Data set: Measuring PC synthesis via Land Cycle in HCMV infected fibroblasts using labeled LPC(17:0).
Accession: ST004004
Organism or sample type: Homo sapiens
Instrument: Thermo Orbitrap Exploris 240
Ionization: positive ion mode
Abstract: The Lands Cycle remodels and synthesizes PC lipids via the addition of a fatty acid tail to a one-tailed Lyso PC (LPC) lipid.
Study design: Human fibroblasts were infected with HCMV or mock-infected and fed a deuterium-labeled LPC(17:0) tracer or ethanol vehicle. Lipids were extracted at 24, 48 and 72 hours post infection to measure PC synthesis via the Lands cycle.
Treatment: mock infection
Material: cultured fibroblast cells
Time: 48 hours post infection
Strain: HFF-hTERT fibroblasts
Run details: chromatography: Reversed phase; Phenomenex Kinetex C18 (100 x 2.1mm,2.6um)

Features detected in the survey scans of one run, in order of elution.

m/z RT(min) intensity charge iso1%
1513.1392 7.71 3.7e5 - -
806.6055 7.71 2.6e5 - -
1347.8497 7.71 2.3e5 - -
778.5362 7.71 2.1e5 - -
526.3161 7.71 1.9e5 - -
770.5075 7.72 4.5e5 1 62
624.6399 7.72 4.5e5 - -
817.5534 7.72 4.0e5 - -
667.6060 7.72 3.8e5 - -
1450.0585 7.72 3.5e5 1 109
1125.7984 7.72 3.2e5 - -
886.6318 7.72 3.0e5 1 63
827.6629 7.72 2.9e5 - -
1325.8698 7.72 2.3e5 - -
1495.0895 7.72 2.2e5 - -
846.5983 7.72 1.9e5 - -
781.6192 7.73 7.1e5 - -
582.5088 7.73 6.0e5 1 44
338.3418 7.73 5.4e5 - -
587.4648 7.73 4.1e5 - -
740.4973 7.73 2.7e5 - -
547.4717 7.73 2.5e5 - -
359.2047 7.73 2.2e5 - -
460.3055 7.73 2.1e5 - -
1510.1128 7.73 1.9e5 - -
705.5264 7.73 1.8e5 - -
561.5239 7.74 7.1e5 1 47
1426.0616 7.74 4.4e5 1 93
648.5194 7.74 2.5e5 - -
814.4949 7.74 2.1e5 - -
1428.0766 7.76 7.3e5 1 70
1488.1384 7.76 7.0e5 1 91
803.6635 7.76 6.2e5 1 55
723.5995 7.76 4.3e5 - -
639.6588 7.76 4.1e5 - -
1496.1027 7.76 3.5e5 1 67
597.5083 7.76 2.4e5 - -
1279.8618 7.76 2.4e5 - -
1454.0922 7.76 2.3e5 1 117
625.2364 7.76 2.3e5 - -
1472.1053 7.76 2.2e5 - -
1182.7658 7.77 7.5e5 1 81
1200.7756 7.77 5.5e5 1 59
814.5587 7.77 4.2e5 - -
641.5464 7.77 3.9e5 1 46
1235.9088 7.77 3.5e5 - -
762.5288 7.77 3.4e5 - -
1172.7432 7.77 3.2e5 - -
450.3577 7.77 2.6e5 - -
381.1671 7.77 2.0e5 - -
719.5459 7.77 1.9e5 - -
1226.7738 7.77 1.9e5 - -
705.5869 7.77 1.4e5 - -
778.6158 7.78 4.1e5 - -
635.4647 7.78 2.8e5 - -
980.7012 7.78 1.9e5 - -
419.2429 7.78 1.6e5 - -
780.5517 7.79 5.3e5 - -
756.6352 7.79 3.2e5 - -
742.5368 7.81 3.3e5 - -
636.5925 7.81 2.2e5 - -
788.6608 7.82 6.2e5 - -
1194.8165 7.82 4.8e5 1 74
822.6576 7.82 3.9e5 - -
1480.1110 7.82 2.7e5 - -
550.2170 7.82 2.1e5 - -
834.5254 7.82 2.0e5 - -
568.5661 7.82 1.9e5 - -
884.6138 7.82 1.3e5 - -
279.1591 7.83 2.2e5 - -
479.3923 7.83 2.1e5 - -
299.0618 7.83 1.2e5 - -
782.6508 7.84 4.7e5 1 57
449.4716 7.84 3.6e5 - -
535.3967 7.84 2.3e5 - -
1529.1114 7.84 2.2e5 - -
829.6793 7.84 2.1e5 - -
772.5232 7.85 6.7e5 1 38
804.6316 7.85 4.5e5 1 40
820.5229 7.85 3.4e5 - -
554.5507 7.85 2.4e5 - -
852.5713 7.85 2.4e5 - -
902.5856 7.85 2.2e5 1 65
550.3526 7.85 1.8e5 - -
568.6027 7.86 2.0e5 - -
824.6696 7.86 2.0e5 - -
1481.1126 7.86 1.9e5 - -
562.4099 7.86 1.9e5 - -
664.6093 7.87 2.6e5 - -
398.3629 7.87 2.2e5 - -
572.4885 7.87 2.1e5 - -
339.3451 7.87 2.1e5 - -
521.3667 7.87 1.8e5 - -
704.5789 7.87 1.7e5 - -
835.6658 7.88 5.7e5 - -
844.6053 7.88 4.5e5 - -
400.1814 7.88 1.8e5 - -
818.6062 7.89 6.7e5 - -
607.4336 7.89 4.9e5 1 44
1160.8021 7.89 3.1e5 - -
668.5823 7.89 2.5e5 - -
569.4773 7.90 6.2e5 - -
600.5196 7.90 5.2e5 1 44
823.6667 7.90 5.1e5 - -
860.6142 7.90 5.1e5 - -
759.6088 7.90 4.8e5 - -
1544.1018 7.90 4.3e5 - -
1159.9291 7.90 3.8e5 - -
1520.1049 7.90 3.1e5 1 132
1504.1096 7.90 2.8e5 1 98
744.5547 7.90 2.3e5 - -
1522.1171 7.91 7.3e5 1 67
850.6314 7.91 6.7e5 - -
1356.9099 7.91 5.8e5 1 77
784.6207 7.91 5.5e5 - -
1540.1647 7.91 5.0e5 1 142
784.5246 7.91 3.6e5 - -
871.6892 7.91 3.4e5 - -
608.5251 7.91 2.8e5 - -
1537.1091 7.91 2.4e5 - -
745.5613 7.91 2.4e5 - -
888.6478 7.92 5.7e5 1 70
1580.1602 7.92 3.6e5 - -
791.5359 7.92 3.4e5 - -
814.5333 7.92 2.8e5 - -
1556.1626 7.93 7.8e5 1 85
1538.1135 7.93 7.8e5 1 92
667.6711 7.93 5.3e5 - -
969.7039 7.93 4.7e5 - -
623.5830 7.93 4.0e5 - -
811.1297 7.93 2.5e5 - -
1159.7860 7.93 2.2e5 - -
744.5594 7.93 2.1e5 - -
858.5210 7.93 1.8e5 - -
800.1084 7.94 5.2e5 - -
812.1041 7.94 4.7e5 - -
802.5737 7.94 4.1e5 - -
1547.1206 7.94 3.4e5 - -
872.5673 7.94 3.0e5 - -
797.5580 7.94 2.7e5 - -
851.6355 7.94 2.5e5 - -
479.3195 7.94 2.4e5 - -
1122.7861 7.95 5.6e5 1 66
837.6682 7.95 2.3e5 - -
968.7009 7.96 5.6e5 - -
588.5319 7.96 4.5e5 - -
1387.8743 7.96 3.6e5 1 75
419.3155 7.96 3.3e5 - -
832.6979 7.96 2.6e5 - -
841.5803 7.96 1.9e5 - -
799.6051 7.97 6.9e5 - -
808.6666 7.97 6.8e5 - -
832.6546 7.97 5.6e5 - -
735.6084 7.97 5.2e5 - -
1578.2328 7.97 4.9e5 - -
861.6179 7.97 3.9e5 - -
732.5900 7.97 3.8e5 - -
830.6473 7.97 3.8e5 - -
845.6095 7.97 3.8e5 - -
790.0749 7.97 2.6e5 - -
823.1273 7.97 2.4e5 - -
625.2372 7.97 2.3e5 - -
520.4360 7.97 1.7e5 - -
901.6385 7.97 1.5e5 - -
462.1465 7.97 1.3e5 - -
563.4644 7.98 7.6e5 1 25
818.5674 7.98 7.0e5 1 60
1148.8013 7.98 5.2e5 1 34
404.2068 7.98 3.7e5 - -
437.2727 7.98 3.1e5 - -
562.4097 7.98 2.7e5 - -
572.4886 7.98 1.9e5 - -
392.2878 7.99 6.6e5 - -
763.7285 7.99 3.7e5 1 59
756.5517 7.99 3.0e5 - -
1073.8555 7.99 2.5e5 - -
836.5425 7.99 1.9e5 - -
895.5764 8.00 7.1e5 1 45
758.6055 8.00 6.9e5 - -
831.6951 8.00 4.8e5 - -
809.6490 8.00 4.4e5 - -
738.5405 8.00 3.1e5 - -
610.6245 8.00 3.0e5 - -
940.5554 8.00 2.5e5 - -
849.6220 8.00 2.1e5 - -
812.5437 8.01 6.1e5 - -
824.1079 8.01 2.7e5 - -
866.5891 8.01 2.3e5 - -
873.5734 8.01 1.7e5 - -
852.5877 8.01 1.6e5 - -
868.5564 8.02 4.6e5 1 60
832.5827 8.02 1.4e5 - -
921.5916 8.03 1.4e5 - -
806.5671 8.04 5.5e5 1 61
761.6231 8.04 4.6e5 - -
828.6920 8.04 1.6e5 - -
843.5952 8.04 1.4e5 - -
414.2697 8.04 1.4e5 - -
837.1158 8.04 1.2e5 - -
816.5491 8.05 3.0e5 1 64
536.1653 8.05 2.8e5 - -
574.5560 8.05 1.8e5 - -
828.5468 8.05 1.2e5 - -
837.5476 8.05 1.1e5 - -
503.3562 8.05 1.1e5 - -
721.5590 8.05 8.7e4 - -
904.6006 8.06 4.7e5 1 46
532.4390 8.06 3.4e5 - -
616.5330 8.06 2.9e5 1 38
485.2728 8.06 1.4e5 - -
427.1726 8.06 1.2e5 - -
818.6464 8.07 4.7e5 1 43
796.6665 8.07 3.7e5 1 63
634.5409 8.07 2.9e5 1 45
515.4130 8.07 2.6e5 - -
639.4961 8.07 1.8e5 - -
617.5132 8.07 1.6e5 - -
469.2196 8.07 1.4e5 - -
894.5701 8.07 1.1e5 - -
870.6213 8.07 9.5e4 - -
429.0887 8.07 8.5e4 - -
718.6347 8.08 2.5e5 1 42
626.5715 8.08 1.9e5 - -
605.4541 8.08 1.7e5 - -
859.6671 8.08 1.6e5 - -
713.6286 8.08 1.5e5 - -
762.2184 8.08 1.3e5 - -
223.0636 8.08 9.9e4 - -
817.5783 8.08 9.5e4 - -
972.5876 8.08 7.7e4 - -
568.5662 8.09 6.4e5 1 44
798.5386 8.09 5.1e5 1 60
313.2737 8.09 3.7e5 1 24
654.6033 8.09 3.3e5 1 44
400.1813 8.09 2.1e5 - -
838.5590 8.09 1.6e5 - -
633.4872 8.09 1.3e5 - -
567.4984 8.09 1.2e5 - -
628.5314 8.09 1.1e5 - -
998.7491 8.09 1.1e5 - -
490.2280 8.09 1.1e5 - -
447.3468 8.09 8.1e4 - -
311.2580 8.10 2.7e5 - -
726.5407 8.10 2.3e5 1 60
743.5773 8.10 1.6e5 - -
866.5271 8.10 1.1e5 - -
471.2142 8.10 1.1e5 - -
704.5582 8.11 6.4e5 1 50
766.6561 8.11 4.5e5 1 42
839.6887 8.11 2.9e5 - -
712.6247 8.11 2.2e5 - -
744.1704 8.11 2.2e5 1 58
366.3732 8.11 1.1e5 - -
537.1657 8.11 1.1e5 - -
251.1642 8.11 1.0e5 - -
420.3190 8.11 8.2e4 - -
756.6336 8.11 6.7e4 - -
823.6398 8.13 4.8e5 - -
853.6501 8.13 3.6e5 1 30
339.3451 8.13 1.7e5 - -
498.3999 8.13 1.3e5 - -
618.5820 8.13 1.1e5 - -
849.6190 8.13 9.7e4 - -
341.2686 8.13 8.8e4 - -
355.0700 8.13 7.0e4 - -
440.3583 8.13 6.4e4 - -
1118.7910 8.14 1.8e5 - -
706.5745 8.14 1.7e5 1 36
646.6128 8.14 1.3e5 - -
700.2533 8.14 1.1e5 - -
586.4521 8.14 8.7e4 - -
1153.8297 8.15 5.1e5 1 74
1202.7919 8.15 4.0e5 1 49
1226.7725 8.15 2.0e5 1 77
1237.9215 8.15 1.9e5 1 61
805.5920 8.15 1.6e5 - -
550.3526 8.15 1.4e5 - -
685.6167 8.15 1.4e5 - -
1174.7592 8.15 1.2e5 - -
844.5795 8.15 1.1e5 - -
888.7291 8.15 8.6e4 - -
960.7343 8.16 2.7e5 1 66
982.7163 8.16 2.3e5 1 76
1220.7537 8.16 1.3e5 - -
425.1742 8.16 8.3e4 - -
802.5740 8.17 5.6e5 - -
824.5530 8.17 1.5e5 - -
886.6299 8.17 1.2e5 - -
906.2595 8.18 6.5e4 - -
581.5613 8.19 7.8e5 1 40
668.6673 8.19 1.6e5 - -
620.4937 8.19 1.1e5 - -
1184.7984 8.20 7.7e5 1 65
774.5391 8.20 5.5e5 1 48
575.5032 8.20 3.7e5 1 59
537.4873 8.20 3.0e5 - -
339.2894 8.20 2.2e5 - -
577.4804 8.20 2.1e5 - -
694.4964 8.20 2.0e5 - -
831.6955 8.20 1.4e5 - -
652.5879 8.20 1.4e5 - -
660.5923 8.21 7.1e5 1 42
607.3905 8.21 5.6e5 1 38
701.4096 8.21 4.4e5 1 44
1427.0193 8.21 3.8e5 1 97
762.5587 8.21 3.6e5 1 50
778.5927 8.21 2.7e5 - -
761.7118 8.21 2.5e5 - -
792.5936 8.21 1.8e5 - -
847.6672 8.21 1.8e5 - -
694.7189 8.21 1.6e5 - -
868.6052 8.21 1.4e5 - -
674.5051 8.21 1.1e5 - -
393.2909 8.21 1.0e5 - -
877.6378 8.22 4.4e5 1 44
572.5249 8.22 2.9e5 - -
846.6243 8.22 2.7e5 1 49
786.6340 8.22 1.9e5 - -
869.6062 8.22 1.3e5 - -
531.4611 8.22 1.2e5 - -
638.5712 8.22 8.4e4 - -
885.7861 8.23 4.2e5 1 70
656.6186 8.23 3.4e5 1 40
803.5773 8.23 3.3e5 - -
652.6713 8.23 3.2e5 1 54
914.6622 8.23 1.6e5 1 58
854.6528 8.23 1.4e5 - -
536.4000 8.23 1.1e5 - -
650.6080 8.23 1.0e5 - -
766.6556 8.24 3.9e5 - -
593.5975 8.24 3.6e5 1 44
863.6340 8.24 2.3e5 - -
274.2741 8.24 1.0e5 - -
203.0810 8.25 5.5e5 - -
869.6617 8.25 3.9e5 2 75
634.5410 8.25 2.6e5 - -
805.6049 8.25 2.1e5 - -
791.6805 8.25 1.7e5 - -
842.5622 8.25 1.6e5 - -
771.6357 8.25 1.5e5 - -
823.1310 8.25 1.3e5 - -
528.4105 8.25 1.3e5 - -
538.4910 8.25 1.2e5 - -
624.2362 8.26 5.8e5 - -
897.6361 8.26 4.5e5 1 66
822.6627 8.26 4.4e5 2 142
426.3192 8.26 3.4e5 2 79
1243.0103 8.26 2.9e5 - -
203.0855 8.26 2.9e5 - -
856.6533 8.26 2.0e5 - -
933.6351 8.26 1.9e5 - -
934.6397 8.26 1.9e5 - -
1231.5145 8.26 1.5e5 - -
448.2692 8.26 1.5e5 - -
749.5921 8.26 1.3e5 - -
881.7285 8.26 1.1e5 - -
867.1522 8.27 3.5e5 - -
971.6408 8.27 3.5e5 1 52
879.6721 8.27 3.4e5 - -
849.6518 8.27 2.7e5 - -
965.6253 8.27 2.5e5 1 56
853.6951 8.27 2.3e5 1 63
1626.3636 8.27 2.2e5 1 93
890.6643 8.28 6.7e5 1 53
625.2373 8.28 4.5e5 1 52
920.6437 8.28 4.5e5 1 43
1242.5053 8.28 4.0e5 1 38
894.6262 8.28 3.6e5 1 70
833.1606 8.28 3.2e5 - -
843.6568 8.28 3.1e5 - -
1645.3404 8.28 2.7e5 1 144
865.1468 8.28 2.5e5 - -
876.6713 8.28 2.2e5 - -
872.6362 8.28 2.1e5 - -
904.1564 8.28 1.8e5 - -
616.4632 8.28 1.6e5 - -
795.6091 8.28 1.3e5 - -
826.5746 8.28 1.1e5 - -
804.5888 8.29 3.3e5 - -
825.6199 8.29 2.9e5 - -
825.1750 8.29 2.8e5 - -
878.6641 8.29 2.5e5 - -
630.6188 8.29 2.5e5 - -
460.3055 8.29 2.5e5 - -
897.7845 8.29 2.4e5 1 77
1138.8194 8.29 2.1e5 - -
1160.8008 8.29 1.9e5 - -
792.6382 8.29 1.9e5 - -
821.6198 8.29 1.0e5 - -
900.6473 8.30 2.9e5 1 53
905.6609 8.30 2.8e5 - -
627.5902 8.30 1.2e5 - -
809.6218 8.30 1.2e5 - -
768.5890 8.31 4.7e5 1 56
912.6020 8.31 9.6e4 - -
778.5726 8.32 4.2e5 1 54
603.4961 8.32 2.3e5 - -
498.4002 8.32 1.1e5 - -
366.3731 8.32 1.0e5 - -
682.6346 8.33 4.2e5 1 43
